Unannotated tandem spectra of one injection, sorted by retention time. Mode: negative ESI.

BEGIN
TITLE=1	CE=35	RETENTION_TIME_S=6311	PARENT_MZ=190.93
Mass  Relative
146.85  1000
END

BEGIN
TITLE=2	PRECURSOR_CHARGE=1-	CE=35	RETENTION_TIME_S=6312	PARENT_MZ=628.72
Mass  Relative
336.00  20
336.95  264
482.62  1000
END

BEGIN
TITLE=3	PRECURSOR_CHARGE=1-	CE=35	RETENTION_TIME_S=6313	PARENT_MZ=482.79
Mass  Relative
190.92  50
292.95  34
336.78  1000
438.78  28
END

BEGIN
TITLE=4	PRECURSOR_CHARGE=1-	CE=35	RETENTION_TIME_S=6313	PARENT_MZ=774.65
Mass  Relative
336.88  95
482.64  319
626.74  27
627.86  129
628.60  1000
684.75  26
END

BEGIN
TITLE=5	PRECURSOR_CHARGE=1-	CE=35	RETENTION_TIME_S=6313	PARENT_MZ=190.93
Mass  Relative
146.83  1000
END

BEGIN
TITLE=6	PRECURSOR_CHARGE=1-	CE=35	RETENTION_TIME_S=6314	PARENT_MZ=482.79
Mass  Relative
190.98  50
292.93  29
336.81  1000
438.85  30
END

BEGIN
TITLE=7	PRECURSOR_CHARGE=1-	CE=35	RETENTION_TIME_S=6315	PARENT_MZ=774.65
Mass  Relative
336.99  56
482.69  302
484.75  31
628.52  1000
630.59  20
684.60  86
700.64  39
741.95  24
END

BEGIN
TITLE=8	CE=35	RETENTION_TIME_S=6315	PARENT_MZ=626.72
Mass  Relative
334.93  187
336.95  84
480.67  1000
482.07  64
482.81  186
535.80  48
536.80  215
552.69  868
554.98  54
570.38  179
580.73  74
582.50  498
583.48  40
590.81  59
596.84  53
603.85  36
608.80  87
609.68  24
616.96  20
END

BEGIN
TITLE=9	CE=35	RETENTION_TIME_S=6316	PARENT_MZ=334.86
Mass  Relative
144.87  109
146.95  106
188.38  35
189.00  567
190.85  630
260.90  64
288.95  30
290.78  1000
302.95  26
308.41  21
309.12  25
317.06  21
END

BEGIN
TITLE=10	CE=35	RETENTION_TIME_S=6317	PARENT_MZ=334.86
Mass  Relative
144.86  90
146.89  65
188.92  604
190.90  600
260.89  81
290.85  1000
308.80  20
316.73  24
END

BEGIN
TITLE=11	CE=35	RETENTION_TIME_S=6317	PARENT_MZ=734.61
Mass  Relative
544.84  29
588.11  126
588.81  556
616.67  46
644.61  61
660.62  1000
664.14  33
711.16  25
716.67  67
END

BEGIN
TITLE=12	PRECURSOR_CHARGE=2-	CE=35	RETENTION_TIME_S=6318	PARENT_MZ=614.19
Mass  Relative
435.81  34
468.06  245
469.95  68
471.06  55
507.83  169
508.75  56
516.33  57
517.85  49
523.75  790
524.72  149
527.09  30
540.27  117
541.28  86
542.17  46
542.81  43
544.44  65
549.55  31
551.56  79
552.60  103
557.01  30
563.22  70
568.05  280
569.57  1000
570.72  222
573.83  41
583.73  178
584.73  43
586.88  39
588.75  63
590.63  89
591.38  193
596.38  111
604.98  163
614.56  41
783.43  67
1156.76  54
END

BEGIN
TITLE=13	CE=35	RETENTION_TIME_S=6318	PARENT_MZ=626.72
Mass  Relative
292.86  22
334.84  250
336.93  119
393.24  29
410.53  44
480.06  93
480.68  1000
482.81  220
496.48  34
509.15  23
510.91  21
535.84  50
536.82  328
539.84  51
541.52  27
552.06  113
552.81  553
554.43  63
555.49  31
563.38  22
565.47  44
570.35  113
571.09  36
580.94  92
581.97  87
582.65  333
583.83  30
590.20  58
598.61  70
603.29  54
605.36  20
608.04  44
608.86  55
626.39  29
END

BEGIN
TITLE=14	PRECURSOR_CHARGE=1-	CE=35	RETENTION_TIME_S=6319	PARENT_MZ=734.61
Mass  Relative
442.91  40
514.64  43
572.58  23
588.70  469
644.93  24
660.71  1000
672.53  21
677.55  47
678.39  21
690.20  65
707.40  26
712.48  48
END

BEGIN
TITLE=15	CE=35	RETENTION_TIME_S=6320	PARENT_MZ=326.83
Mass  Relative
136.84  101
180.88  1000
184.97  23
252.90  34
281.13  54
282.81  426
283.60  26
294.78  84
296.74  85
299.96  23
308.99  47
END

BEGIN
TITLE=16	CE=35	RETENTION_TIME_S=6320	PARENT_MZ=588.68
Mass  Relative
442.81  186
497.82  39
498.80  22
508.50  22
514.72  1000
531.68  31
532.61  133
542.32  25
542.96  27
544.66  147
560.76  45
566.25  25
570.85  29
END

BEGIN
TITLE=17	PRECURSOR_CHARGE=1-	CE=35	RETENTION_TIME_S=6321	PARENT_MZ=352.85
Mass  Relative
262.82  32
307.91  1000
309.85  23
335.72  29
END

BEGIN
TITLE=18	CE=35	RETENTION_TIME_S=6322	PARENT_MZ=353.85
Mass  Relative
263.01  30
263.90  27
307.83  1000
309.67  29
335.85  46
END

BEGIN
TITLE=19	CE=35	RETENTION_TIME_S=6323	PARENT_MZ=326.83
Mass  Relative
136.79  52
180.82  1000
281.01  24
282.92  364
294.83  86
296.79  99
END

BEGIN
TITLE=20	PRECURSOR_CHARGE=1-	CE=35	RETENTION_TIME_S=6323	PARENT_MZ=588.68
Mass  Relative
398.86  26
442.20  28
442.84  330
500.78  22
514.81  1000
532.59  169
542.86  78
544.55  122
551.80  63
558.63  34
560.77  47
565.01  45
566.42  62
570.75  30
571.66  64
579.11  21
588.55  25
END

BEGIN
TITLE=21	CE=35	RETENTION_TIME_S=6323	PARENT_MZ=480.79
Mass  Relative
191.01  40
280.98  20
334.81  1000
336.85  320
374.89  88
406.91  98
409.13  29
410.87  20
418.72  43
422.86  79
424.66  68
429.74  22
434.92  49
436.08  195
436.77  622
440.77  30
443.74  68
450.02  39
452.61  38
454.21  66
457.22  137
458.58  118
462.30  70
463.17  86
466.86  62
471.98  41
END

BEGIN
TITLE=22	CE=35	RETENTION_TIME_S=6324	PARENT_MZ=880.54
Mass  Relative
660.65  101
732.61  21
733.48  39
734.56  1000
736.71  24
790.54  36
806.45  115
834.97  43
836.64  27
END

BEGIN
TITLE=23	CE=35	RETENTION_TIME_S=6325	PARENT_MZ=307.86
Mass  Relative
217.85  26
263.88  1000
289.79  89
END

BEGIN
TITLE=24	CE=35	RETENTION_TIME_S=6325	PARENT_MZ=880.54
Mass  Relative
660.73  50
734.63  1000
790.78  24
806.52  141
825.19  31
847.79  31
862.29  23
865.84  52
END

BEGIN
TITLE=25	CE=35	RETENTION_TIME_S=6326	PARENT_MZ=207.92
Mass  Relative
161.89  39
163.91  1000
END

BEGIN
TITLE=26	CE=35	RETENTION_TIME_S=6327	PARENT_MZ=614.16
Mass  Relative
264.00  32
470.14  37
496.03  77
499.78  51
507.58  209
508.73  27
510.94  61
523.88  440
525.73  195
540.84  142
541.59  206
542.59  82
551.76  189
552.57  78
556.57  96
558.89  68
562.59  225
566.28  131
567.66  89
568.71  276
569.67  1000
571.00  542
577.49  110
578.37  79
582.40  74
583.54  134
584.73  163
585.74  26
587.02  181
590.69  164
591.48  219
595.61  301
596.42  132
597.34  72
600.81  173
605.89  78
END

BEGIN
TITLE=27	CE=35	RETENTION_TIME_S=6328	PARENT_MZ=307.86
Mass  Relative
219.78  21
263.86  1000
289.80  35
END

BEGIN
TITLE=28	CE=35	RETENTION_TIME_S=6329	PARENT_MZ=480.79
Mass  Relative
291.01  44
334.80  1000
336.88  513
374.75  64
389.79  28
390.98  120
392.77  89
406.91  64
418.24  20
427.34  24
430.17  25
434.85  82
436.60  859
437.68  117
438.37  73
446.11  63
450.75  28
456.57  108
458.12  47
458.95  232
462.75  144
463.47  45
465.43  37
467.49  25
480.75  48
END

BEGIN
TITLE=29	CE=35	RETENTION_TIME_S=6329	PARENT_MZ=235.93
Mass  Relative
145.82  1000
190.98  31
191.70  109
207.77  28
END

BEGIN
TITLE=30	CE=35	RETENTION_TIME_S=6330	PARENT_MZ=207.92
Mass  Relative
152.77  22
163.93  1000
END

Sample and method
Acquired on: LTQ-FT (Thermo Fisher Scientific)
Run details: a blank or control run
Dataset: LC-MS analysis of parsley
